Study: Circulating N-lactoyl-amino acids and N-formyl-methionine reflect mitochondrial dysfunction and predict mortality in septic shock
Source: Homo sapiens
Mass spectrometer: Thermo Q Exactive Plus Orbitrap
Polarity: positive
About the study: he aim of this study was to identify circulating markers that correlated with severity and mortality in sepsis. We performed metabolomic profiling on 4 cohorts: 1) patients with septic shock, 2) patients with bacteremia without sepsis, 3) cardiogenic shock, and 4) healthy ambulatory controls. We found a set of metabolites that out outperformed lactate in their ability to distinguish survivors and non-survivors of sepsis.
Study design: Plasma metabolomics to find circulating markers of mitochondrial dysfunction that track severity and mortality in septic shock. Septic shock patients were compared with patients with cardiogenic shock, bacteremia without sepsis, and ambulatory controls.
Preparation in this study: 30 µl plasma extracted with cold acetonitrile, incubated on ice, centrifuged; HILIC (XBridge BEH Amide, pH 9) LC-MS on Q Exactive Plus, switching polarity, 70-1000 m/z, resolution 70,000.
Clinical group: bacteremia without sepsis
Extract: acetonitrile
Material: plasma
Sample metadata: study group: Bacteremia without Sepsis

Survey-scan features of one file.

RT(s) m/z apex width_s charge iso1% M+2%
137 153.061 1.2e5 10 - - -
137 314.147 6.2e4 88 - - -
137 442.353 5.7e4 14 - - -
137 509.343 4.9e4 19 - - -
138 317.252 3.7e5 25 1 15 -
138 177.066 3.0e5 16 - - -
138 196.060 1.5e5 19 - - -
138 416.351 1.3e5 16 - - -
138 121.028 1.2e5 18 - - -
138 438.297 1.2e5 30 - - -
138 580.409 1.1e5 11 - - -
138 497.381 1.1e5 22 - - -
138 471.197 1.0e5 16 - - -
139 991.672 3.7e5 13 1 63 15
139 499.348 3.7e5 20 - - -
139 508.376 3.3e5 24 - - -
139 384.274 1.1e5 28 - - -
139 496.399 7.9e4 19 - - -
139 176.071 7.6e4 13 - - -
139 123.092 6.2e4 16 - - -
139 495.970 6.0e4 13 - - -
139 454.083 5.0e4 28 - - -
139 532.339 4.9e4 8 - - -
139 440.277 4.3e4 19 - - -
139 141.102 3.8e4 10 - - -
140 554.393 1.0e6 10 1 30 5
140 136.039 1.0e6 10 1 7 -
140 154.050 5.3e5 12 1 10 -
140 578.392 3.0e5 8 1 36 -
140 508.340 1.8e5 22 - - -
140 259.176 1.4e5 11 - - -
140 162.055 7.2e4 13 - - -
140 108.044 6.6e4 13 - - -
140 226.107 5.1e4 24 - - -
140 520.392 4.8e4 12 - - -
140 315.134 4.7e4 36 - - -
140 496.709 4.6e4 23 - - -
140 564.306 4.6e4 19 - - -
140 485.090 4.4e4 19 - - -
140 157.076 4.3e4 16 - - -
140 552.377 4.1e4 10 - - -
140 147.003 4.0e4 12 - - -
142 183.113 1.0e6 13 1 10 -
142 526.293 1.0e6 22 1 30 5
142 328.248 6.3e5 27 1 24 -
142 482.360 5.6e5 24 1 27 -
142 80.049 4.3e5 6 - - -
142 241.093 3.3e5 12 1 10 -
142 496.370 2.9e5 12 1 32 -
142 496.389 1.5e5 23 - - -
142 520.372 1.1e5 18 - - -
142 127.087 8.6e4 19 - - -
142 246.181 7.6e4 12 - - -
142 496.410 5.1e4 12 - - -
142 224.067 4.8e4 12 - - -
142 339.134 4.5e4 17 - - -
142 191.022 4.4e4 10 - - -
142 600.281 4.3e4 23 - - -
142 317.150 4.0e4 20 - - -
143 534.295 9.4e5 10 1 25 8
143 502.293 8.8e5 22 1 26 -
143 338.232 2.8e5 23 1 18 -
143 104.107 2.5e5 29 - - -
143 558.295 2.3e5 11 1 35 -
143 403.259 1.6e5 12 1 23 -
143 274.183 1.1e5 17 - - -
143 141.066 1.0e5 12 - - -
143 124.076 9.7e4 15 - - -
143 218.150 8.8e4 11 - - -
143 484.312 7.7e4 11 - - -
143 540.365 5.4e4 17 - - -
143 89.071 5.2e4 25 - - -
143 157.097 4.8e4 11 - - -
143 168.113 4.0e4 12 - - -
144 468.308 1.2e6 22 1 26 5
144 482.324 8.7e5 22 1 27 -
144 74.096 7.2e5 52 - - -
144 118.086 6.7e5 21 - - -
144 175.048 6.3e5 11 1 7 -
144 454.293 5.6e5 24 1 22 -
144 448.306 2.4e5 31 1 32 -
144 504.308 1.7e5 13 1 26 -
144 597.287 1.3e5 40 - - -
144 104.992 1.3e5 34 - - -
144 151.061 1.1e5 11 - - -
144 119.086 1.0e5 15 - - -
144 476.276 9.7e4 21 - - -
144 528.337 9.1e4 16 - - -
144 548.275 9.0e4 7 - - -
144 147.076 7.5e4 10 - - -
144 786.452 6.2e4 8 - - -
144 452.277 5.9e4 19 - - -
144 235.173 5.9e4 11 - - -
144 392.288 5.6e4 29 - - -
144 94.065 5.6e4 16 - - -
144 595.349 5.2e4 15 - - -
144 177.112 5.0e4 16 - - -
144 327.008 4.6e4 30 - - -
144 532.280 4.6e4 15 - - -
144 434.327 4.1e4 7 - - -
